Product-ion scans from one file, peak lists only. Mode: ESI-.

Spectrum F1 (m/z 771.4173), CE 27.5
# mass  rel_int
59.0124  18
85.0283  13
109.0647  40
163.1120  22
171.1018  31
207.1021  100
209.1177  53
211.1335  16
225.1127  38
235.0821  14
253.0926  31
325.2022  19
327.2176  90
771.4167  41

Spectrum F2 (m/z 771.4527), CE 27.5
# mass  rel_int
59.0125  11
61.9871  23
71.0125  7
78.9577  11
171.1019  6
207.1021  8
209.1178  100
210.1211  6
225.1125  7
227.1284  11
253.0926  22
275.2015  6
293.2124  71
327.2180  8

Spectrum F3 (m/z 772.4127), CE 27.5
# mass  rel_int
61.9870  100
78.9577  2
116.9276  2
293.2127  2

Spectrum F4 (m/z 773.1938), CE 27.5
# mass  rel_int
59.0125  16
71.0126  23
85.0283  12
93.0333  23
99.0076  22
108.0205  76
109.0285  27
113.0232  15
137.0235  43
152.0106  100
153.0184  32
281.0661  18
435.0930  54
597.1465  34

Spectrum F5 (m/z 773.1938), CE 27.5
# mass  rel_int
59.0125  16
71.0126  23
85.0283  12
93.0333  23
99.0076  22
108.0205  76
109.0285  27
113.0232  15
137.0235  43
152.0106  100
153.0184  32
281.0661  18
435.0930  54
597.1465  34

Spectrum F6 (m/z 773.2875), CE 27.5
# mass  rel_int
59.0125  43
71.0125  50
73.0282  28
85.0282  24
89.0232  31
99.0076  100
101.0232  24
108.0205  44
113.0232  44
152.0106  46
153.0184  24
465.1040  27
477.1981  23
773.2973  67

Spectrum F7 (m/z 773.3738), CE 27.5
# mass  rel_int
59.0126  25
61.9870  68
71.0126  22
89.0232  10
96.9589  10
113.0233  10
135.0439  10
161.0239  13
171.1016  10
209.1178  100
227.1284  42
253.0922  11
327.2170  25
773.3710  29

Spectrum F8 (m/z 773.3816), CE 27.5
# mass  rel_int
59.0125  54
61.9870  44
71.0125  52
85.0282  25
89.0232  18
101.0232  33
113.0232  19
119.0491  13
137.0234  11
145.0285  27
163.0392  13
593.3175  100
594.3219  17
773.3842  70

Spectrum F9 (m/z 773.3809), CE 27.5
# mass  rel_int
59.0126  50
61.9871  12
71.0125  42
85.0282  14
89.0232  21
101.0233  25
113.0233  16
117.0336  11
119.0491  14
145.0287  41
161.0237  11
163.0394  13
179.0344  10
773.3872  100

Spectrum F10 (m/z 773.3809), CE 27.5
# mass  rel_int
59.0126  50
61.9871  12
71.0125  42
85.0282  14
89.0232  21
101.0233  25
113.0233  16
117.0336  11
119.0491  14
145.0287  41
161.0237  11
163.0394  13
179.0344  10
773.3872  100

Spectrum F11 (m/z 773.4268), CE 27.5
# mass  rel_int
59.0125  20
61.9870  55
71.0126  79
78.9578  100
152.9950  49
171.1018  77
197.1180  14
207.1015  14
209.1176  14
253.0920  15
293.2126  88
327.2183  16
463.2102  22
773.4258  81

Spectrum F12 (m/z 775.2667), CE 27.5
# mass  rel_int
59.0125  10
71.0125  14
73.0282  9
85.0282  8
89.0231  8
95.0127  4
99.0076  35
101.0232  5
108.0205  79
109.0285  33
113.0232  11
152.0105  87
153.0185  32
775.2662  100

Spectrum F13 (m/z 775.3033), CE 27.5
# mass  rel_int
59.0125  18
71.0126  20
73.0282  11
89.0232  22
99.0076  44
113.0233  23
123.0441  100
149.0448  14
153.0548  92
191.0554  11
315.1087  19
459.1872  21
477.1979  48
775.3024  16

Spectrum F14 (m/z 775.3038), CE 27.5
# mass  rel_int
59.0125  24
71.0125  50
72.9919  22
73.0282  22
85.0283  28
96.9589  72
101.0233  33
107.0491  27
113.0233  27
137.0235  29
347.1712  16
461.2031  36
479.2130  46
775.3030  100

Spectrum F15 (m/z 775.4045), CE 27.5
# mass  rel_int
61.9870  8
71.0125  4
78.9578  16
152.9950  8
195.1386  5
209.1176  83
223.1339  4
227.1290  19
253.0928  25
293.2123  100
294.2159  9
445.2097  4
529.3018  5
775.4052  32

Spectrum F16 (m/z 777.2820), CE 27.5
# mass  rel_int
59.0125  9
71.0125  15
73.0282  7
85.0282  10
99.0075  5
101.0232  12
108.0205  83
109.0286  33
113.0233  9
123.0440  5
152.0106  88
153.0185  30
479.2135  5
777.2820  100

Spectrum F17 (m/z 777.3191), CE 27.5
# mass  rel_int
59.0125  12
71.0125  17
72.9918  7
73.0282  10
85.0282  12
101.0231  18
113.0233  13
123.0440  100
153.0547  69
315.1083  15
461.2026  44
479.2133  58
623.2557  9
777.3170  19

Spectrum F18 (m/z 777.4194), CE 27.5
# mass  rel_int
59.0127  6
61.9870  5
78.9577  100
96.9684  23
152.9949  37
195.1388  16
205.1226  12
223.0014  5
223.1334  46
241.0113  46
255.2327  97
255.2595  5
256.2361  10
777.4109  23

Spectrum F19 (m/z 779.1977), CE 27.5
# mass  rel_int
71.0125  7
85.0282  8
113.0233  13
133.0285  52
135.0442  24
161.0235  100
176.0167  6
179.0342  24
190.0326  8
192.0482  5
247.0544  24
617.1655  12
735.2078  18
779.1963  37

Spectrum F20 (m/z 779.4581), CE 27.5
# mass  rel_int
59.0125  22
78.9577  12
195.1385  8
205.1227  9
207.1018  5
223.1334  92
224.1369  5
235.0817  5
241.0114  6
253.0924  10
255.2327  6
277.2171  100
278.2205  7
459.2232  11

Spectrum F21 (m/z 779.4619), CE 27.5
# mass  rel_int
61.9869  1
79.9558  1
96.9589  62
265.1477  100
266.1508  6

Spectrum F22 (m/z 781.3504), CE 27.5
# mass  rel_int
59.0125  1
60.9918  17
61.9870  48
71.0127  2
87.0076  2
88.0029  2
88.9868  100
89.0232  10
89.9899  1
113.0233  1
133.0287  1
161.0235  4
293.2130  2
781.3559  1

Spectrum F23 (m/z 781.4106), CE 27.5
# mass  rel_int
61.9870  8
78.9578  36
79.9561  10
80.9639  41
94.9796  8
96.9684  9
152.9953  8
164.9857  7
209.1179  31
225.0067  14
241.0119  20
255.2330  21
763.3964  7
781.4091  100

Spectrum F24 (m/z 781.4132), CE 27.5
# mass  rel_int
61.9870  4
78.9577  50
80.9639  17
83.0489  5
94.9795  4
96.9684  12
152.9950  11
163.1118  5
209.1177  48
225.0070  6
227.1288  5
241.0115  27
255.2325  31
781.4117  100

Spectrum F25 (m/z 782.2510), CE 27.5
# mass  rel_int
61.9870  11
71.0126  10
85.0283  11
113.0233  18
133.0285  46
135.0441  12
161.0235  100
179.0342  10
187.0754  7
202.0628  9
231.1020  8
557.2249  8
719.2553  70
720.2603  14

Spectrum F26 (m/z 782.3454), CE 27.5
# mass  rel_int
61.9870  100
88.9867  1

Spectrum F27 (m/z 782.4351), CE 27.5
# mass  rel_int
61.9870  100
80.9639  3

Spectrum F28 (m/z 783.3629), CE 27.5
# mass  rel_int
73.0282  2
116.9274  8
117.0182  5
120.9954  100
121.9994  1

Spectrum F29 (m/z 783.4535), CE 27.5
# mass  rel_int
59.0126  6
61.9870  14
71.0125  5
80.9639  9
101.0230  4
113.0233  3
209.1178  75
210.1212  5
225.0068  3
227.1284  13
235.0821  7
253.0929  8
277.2172  100
278.2203  11

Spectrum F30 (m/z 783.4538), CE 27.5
# mass  rel_int
59.0124  3
61.9870  8
69.9332  2
71.0125  4
78.9578  2
83.0490  5
89.0231  3
163.1118  3
209.1177  100
210.1211  7
227.1286  12
253.0929  7
277.2173  51
278.2210  5

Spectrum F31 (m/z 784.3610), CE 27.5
# mass  rel_int
59.0125  1
61.9870  100
71.0126  1

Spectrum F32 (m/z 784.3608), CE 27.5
# mass  rel_int
61.9870  100
71.0126  1
120.9954  2
135.0443  1
161.0235  2
179.0341  1

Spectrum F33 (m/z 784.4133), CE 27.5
# mass  rel_int
61.9870  100
80.9639  4
225.0066  1
784.4221  5

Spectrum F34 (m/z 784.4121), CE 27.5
# mass  rel_int
61.9870  100

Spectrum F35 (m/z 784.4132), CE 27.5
# mass  rel_int
61.9870  100
79.9560  1
80.9639  5
225.0066  1
784.4233  6

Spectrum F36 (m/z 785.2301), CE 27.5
# mass  rel_int
59.0125  13
71.0125  18
85.0282  17
109.0284  23
113.0233  24
119.0492  36
133.0285  50
135.0441  12
145.0285  25
161.0235  100
163.0392  18
297.0770  12
623.1974  71
785.2255  26

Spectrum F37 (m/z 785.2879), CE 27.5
# mass  rel_int
59.0125  3
71.0125  4
89.0231  6
99.0076  12
113.0233  5
119.0492  100
120.0526  4
149.0447  4
163.0392  34
165.0911  2
191.0555  3
459.1881  4
477.1980  10
785.2867  21

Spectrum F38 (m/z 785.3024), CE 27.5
# mass  rel_int
59.0125  20
61.9870  35
71.0126  22
73.0282  13
116.9274  27
117.0184  12
120.9954  100
122.9913  40
134.0602  32
145.0285  28
340.1454  12
753.2766  82
754.2799  20
785.3033  54

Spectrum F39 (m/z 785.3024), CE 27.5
# mass  rel_int
59.0125  18
61.9870  100
71.0125  23
74.9897  32
96.9589  29
113.0233  14
134.0600  20
135.0443  22
161.0235  31
179.0342  34
299.0443  29
753.2775  56
754.2797  19
785.2952  49

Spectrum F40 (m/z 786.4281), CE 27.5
# mass  rel_int
61.9870  100

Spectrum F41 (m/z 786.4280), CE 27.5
# mass  rel_int
61.9870  100

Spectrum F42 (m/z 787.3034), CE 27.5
# mass  rel_int
59.0125  7
71.0126  8
89.0231  4
99.0076  7
101.0232  5
113.0234  5
119.0492  100
120.0526  4
145.0286  5
163.0392  51
461.2029  18
479.2134  19
623.2554  4
787.3036  9

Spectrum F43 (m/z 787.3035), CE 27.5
# mass  rel_int
59.0125  5
61.9870  2
71.0125  5
72.9918  2
73.0282  4
85.0282  3
101.0232  5
113.0234  2
119.0491  100
120.0524  4
163.0392  26
461.2028  7
479.2132  10
787.3028  19

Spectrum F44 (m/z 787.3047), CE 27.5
# mass  rel_int
59.0125  97
71.0125  55
89.0232  34
99.0440  33
101.0232  42
134.0362  49
179.0342  31
193.0499  58
207.1384  35
235.0607  57
251.1287  92
431.1920  73
607.2382  49
787.3013  100

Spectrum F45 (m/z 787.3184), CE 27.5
# mass  rel_int
59.0126  6
61.9871  9
71.0126  8
85.0283  8
113.0233  12
116.9275  12
133.0285  44
135.0442  56
161.0235  100
179.0342  77
201.0548  5
487.1457  11
625.2864  5
787.3155  29

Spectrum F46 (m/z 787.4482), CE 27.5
# mass  rel_int
59.0125  6
71.0125  6
83.0489  6
116.9274  6
161.0237  6
171.1019  11
193.1225  7
209.1177  100
210.1208  6
225.1491  7
227.1285  12
253.0925  15
341.2330  67
342.2358  6

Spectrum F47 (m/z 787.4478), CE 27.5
# mass  rel_int
59.0125  5
71.0126  6
83.0489  5
97.0647  5
161.0236  6
171.1019  8
193.1225  7
209.1177  100
210.1211  7
225.1491  12
227.1285  10
253.0925  15
341.2331  67
342.2370  7

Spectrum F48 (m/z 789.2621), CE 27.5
# mass  rel_int
59.0126  15
61.9871  19
71.0125  14
108.0206  97
109.0286  38
117.0335  25
119.0491  25
137.0235  16
145.0285  74
152.0106  100
153.0185  33
163.0392  16
643.2245  45
789.2584  99

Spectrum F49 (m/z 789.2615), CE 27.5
# mass  rel_int
61.9870  36
71.0126  18
108.0205  83
109.0285  31
117.0334  29
119.0493  24
137.0234  22
145.0285  92
152.0106  92
153.0185  35
163.0394  17
461.1444  17
643.2239  37
789.2579  100

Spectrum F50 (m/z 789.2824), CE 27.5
# mass  rel_int
59.0125  5
71.0125  6
89.0232  8
99.0076  16
108.0205  48
113.0233  9
123.0440  19
149.0446  8
152.0105  100
167.0341  87
191.0553  6
459.1869  13
477.1976  30
789.2816  17

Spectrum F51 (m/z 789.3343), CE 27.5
# mass  rel_int
59.0125  56
61.9870  8
71.0126  7
93.0332  5
121.0285  12
123.0439  6
149.0235  8
151.0389  5
161.0235  5
179.0342  100
209.0449  40
209.1179  11
210.1215  5
213.1491  25

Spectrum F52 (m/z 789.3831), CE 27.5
# mass  rel_int
59.0124  5
61.9870  100
71.0126  6
78.9577  6
88.9867  5
171.1019  5
207.1017  13
223.1332  5
225.1132  6
253.0927  6
293.2126  5
309.2069  14
753.4092  6
789.3937  6

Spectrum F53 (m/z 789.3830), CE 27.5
# mass  rel_int
61.9870  100
71.0125  12
78.9577  12
109.0651  9
113.0236  24
171.1019  10
197.1176  15
207.1021  34
209.1179  7
225.1125  7
253.0928  14
291.1971  9
309.2072  32
753.4070  19

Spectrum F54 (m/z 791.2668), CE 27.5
# mass  rel_int
59.0125  7
61.9870  5
71.0126  5
85.0282  5
89.0233  3
113.0233  6
116.9275  4
132.0207  4
133.0285  47
135.0441  8
161.0235  100
162.0270  6
179.0343  4
791.2659  19

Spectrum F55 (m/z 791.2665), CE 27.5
# mass  rel_int
59.0125  4
61.9870  4
71.0126  5
85.0283  4
113.0234  6
116.9275  7
132.0207  3
133.0285  43
135.0442  7
161.0235  100
162.0269  5
179.0340  3
629.2372  2
791.2664  18

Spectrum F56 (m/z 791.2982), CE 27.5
# mass  rel_int
59.0125  13
71.0125  9
73.0282  6
101.0232  9
108.0205  47
113.0233  6
123.0441  18
149.0598  6
152.0106  100
167.0341  82
461.2027  25
479.2132  29
623.2549  5
791.2975  21

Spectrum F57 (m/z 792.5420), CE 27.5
# mass  rel_int
61.9870  5
407.3322  1
425.3444  1
427.3233  1
469.3323  13
470.3354  2
487.3429  100
488.3465  17

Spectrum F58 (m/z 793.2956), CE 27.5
# mass  rel_int
61.9870  2
73.0282  4
99.0074  1
99.9246  9
116.9275  100
117.0182  9
117.9276  5

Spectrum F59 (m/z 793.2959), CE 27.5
# mass  rel_int
61.9870  1
73.0282  9
75.0074  1
99.0075  2
99.9246  9
116.9274  100
117.0182  16
117.9276  5

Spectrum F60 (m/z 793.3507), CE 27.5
# mass  rel_int
60.9918  17
61.9871  3
87.0076  1
88.0029  2
88.9868  100
89.0231  4
89.9903  1
116.9274  2

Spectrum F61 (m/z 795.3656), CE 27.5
# mass  rel_int
59.0125  2
60.9918  17
61.9870  4
71.0126  2
87.0076  3
88.0027  2
88.9868  100
89.0231  4
117.0331  2
119.0494  2
145.0286  7
163.0392  2
209.1179  3
633.3810  5

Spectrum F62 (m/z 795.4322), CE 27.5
# mass  rel_int
59.0125  4
61.9870  15
71.0125  5
88.9868  9
117.0334  25
119.0492  19
137.0235  6
145.0285  93
146.0321  5
163.0392  13
471.3486  15
633.3794  100
634.3832  25
795.4338  29

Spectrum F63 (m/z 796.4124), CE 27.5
# mass  rel_int
61.9870  100

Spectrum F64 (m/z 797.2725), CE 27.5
# mass  rel_int
59.0125  9
71.0126  10
73.0281  5
83.0125  5
85.0284  13
87.0076  7
89.0231  6
99.0076  28
113.0232  11
113.9947  16
115.0029  12
174.0165  8
175.0237  5
797.2722  100

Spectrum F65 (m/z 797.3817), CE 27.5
# mass  rel_int
59.0125  62
61.9870  21
71.0125  50
73.0282  8
85.0282  18
87.0074  7
89.0232  27
101.0233  29
113.0233  22
119.0341  9
503.3368  8
617.3176  100
618.3213  15
797.3824  53

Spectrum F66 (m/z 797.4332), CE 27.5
# mass  rel_int
59.0125  14
61.9871  11
109.0649  19
163.1121  11
195.1388  8
207.1022  62
223.1333  9
225.1127  21
253.0929  25
275.2023  8
293.2124  100
294.2157  8
737.4119  31
738.4163  7

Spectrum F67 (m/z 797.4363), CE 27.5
# mass  rel_int
71.0125  9
78.9846  9
79.9561  17
80.9639  95
94.9796  22
106.9796  4
122.9747  5
125.0232  4
134.9748  6
148.9905  8
152.9853  8
164.9854  17
225.0069  29
797.4358  100

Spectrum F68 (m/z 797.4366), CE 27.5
# mass  rel_int
71.0125  9
78.9847  8
79.9561  13
80.9639  84
94.9797  19
106.9798  4
122.9748  4
125.0234  4
134.9746  6
148.9906  8
152.9852  7
164.9855  15
225.0070  27
797.4359  100

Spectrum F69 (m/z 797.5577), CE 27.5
# mass  rel_int
61.9871  5
97.0284  5
145.0288  3
165.1277  2
247.2064  2
291.1967  23
292.2001  2
309.2070  53
310.2109  4
469.3318  14
470.3373  2
487.3430  100
488.3459  19
635.3858  4

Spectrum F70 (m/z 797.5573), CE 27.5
# mass  rel_int
61.9871  16
78.9578  3
111.0801  12
169.1227  3
197.1177  52
209.1179  3
211.1331  6
291.1968  12
309.2069  100
310.2107  12
423.3273  6
469.3322  6
487.3431  44
488.3467  7

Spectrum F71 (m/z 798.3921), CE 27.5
# mass  rel_int
61.9871  100
116.9276  1

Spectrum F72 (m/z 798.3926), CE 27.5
# mass  rel_int
61.9870  100
79.9560  1
80.9639  3
225.0072  1

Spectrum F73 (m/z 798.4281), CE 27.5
# mass  rel_int
61.9870  100

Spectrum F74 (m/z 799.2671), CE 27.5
# mass  rel_int
89.0384  2
105.0334  3
133.0286  9
149.0235  1
161.0236  1
177.0186  100
178.0220  5
799.2666  3

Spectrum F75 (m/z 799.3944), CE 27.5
# mass  rel_int
61.9870  19
71.0126  9
78.9847  7
79.9561  35
80.9639  89
85.0282  4
94.9796  21
122.9747  4
134.9747  6
148.9905  8
152.9852  7
164.9854  14
225.0071  27
799.3943  100

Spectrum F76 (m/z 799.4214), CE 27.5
# mass  rel_int
61.9870  10
78.9577  43
80.9639  50
94.9796  12
96.9685  9
152.9948  9
164.9853  8
201.1125  32
209.1177  25
225.0072  16
241.0115  21
255.2327  22
781.4070  18
799.4205  100

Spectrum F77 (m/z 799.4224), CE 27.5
# mass  rel_int
78.9577  48
79.9561  9
80.9639  44
94.9796  9
96.9684  11
152.9948  9
164.9854  8
201.1125  32
209.1176  28
225.0068  16
241.0114  24
255.2327  26
781.4071  18
799.4212  100

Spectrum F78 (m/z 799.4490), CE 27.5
# mass  rel_int
59.0124  12
61.9870  63
83.0489  6
133.0495  7
163.1116  5
195.1382  8
209.1178  97
210.1203  6
223.1331  8
227.1280  10
253.0925  22
275.2006  9
293.2126  100
294.2158  7

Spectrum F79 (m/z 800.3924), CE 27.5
# mass  rel_int
61.9870  100

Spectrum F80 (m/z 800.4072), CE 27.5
# mass  rel_int
61.9870  100

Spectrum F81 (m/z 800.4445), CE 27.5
# mass  rel_int
61.9870  100
78.9578  2
80.9640  1

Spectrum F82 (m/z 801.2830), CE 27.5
# mass  rel_int
89.0384  3
105.0334  4
133.0285  9
149.0233  1
177.0185  100
178.0218  5

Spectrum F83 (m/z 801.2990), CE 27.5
# mass  rel_int
59.0125  39
61.9870  65
71.0126  40
134.0601  39
160.0395  30
190.0502  47
192.0661  23
241.0978  22
257.1296  23
283.1084  35
337.1195  24
769.2728  100
770.2761  27
801.2932  67

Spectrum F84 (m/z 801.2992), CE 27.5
# mass  rel_int
59.0126  42
61.9870  48
71.0126  41
134.0602  41
160.0397  34
190.0503  48
192.0660  25
229.0979  34
241.0981  24
257.1295  26
283.1092  48
337.1197  33
769.2731  100
801.2900  57

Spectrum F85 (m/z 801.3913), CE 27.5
# mass  rel_int
59.0125  59
61.9870  59
71.0125  43
85.0282  14
89.0232  23
99.0440  13
101.0233  20
113.0233  16
161.0234  21
177.0183  19
207.1385  15
621.3274  100
622.3322  18
769.2728  29

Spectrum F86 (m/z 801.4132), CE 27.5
# mass  rel_int
59.0125  67
61.9870  29
71.0126  58
73.0282  14
83.0127  10
85.0283  27
89.0232  20
101.0232  39
113.0234  22
119.0340  8
621.3489  100
622.3533  16
769.2715  11
801.4153  71

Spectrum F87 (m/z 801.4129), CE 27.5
# mass  rel_int
59.0125  60
61.9871  23
71.0125  54
73.0281  11
80.9639  12
83.0125  9
85.0282  21
89.0232  20
101.0233  37
113.0233  20
621.3488  100
622.3516  15
769.2735  17
801.4178  73

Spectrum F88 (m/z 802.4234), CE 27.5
# mass  rel_int
61.9870  100

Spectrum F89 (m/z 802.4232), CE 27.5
# mass  rel_int
61.9870  100

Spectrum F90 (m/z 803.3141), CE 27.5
# mass  rel_int
59.0125  19
61.9870  83
71.0125  18
101.0232  10
122.0603  11
134.0601  22
137.0234  17
145.0287  10
161.0236  12
680.2456  100
681.2483  26
753.2786  22
785.3044  20
803.3242  11

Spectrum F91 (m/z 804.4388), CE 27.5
# mass  rel_int
61.9871  100

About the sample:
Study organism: Catalpa ovata
MS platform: Q Exactive
Title: Reference metabolome of Catalpa ovata, several tissues, redundant spectra removed
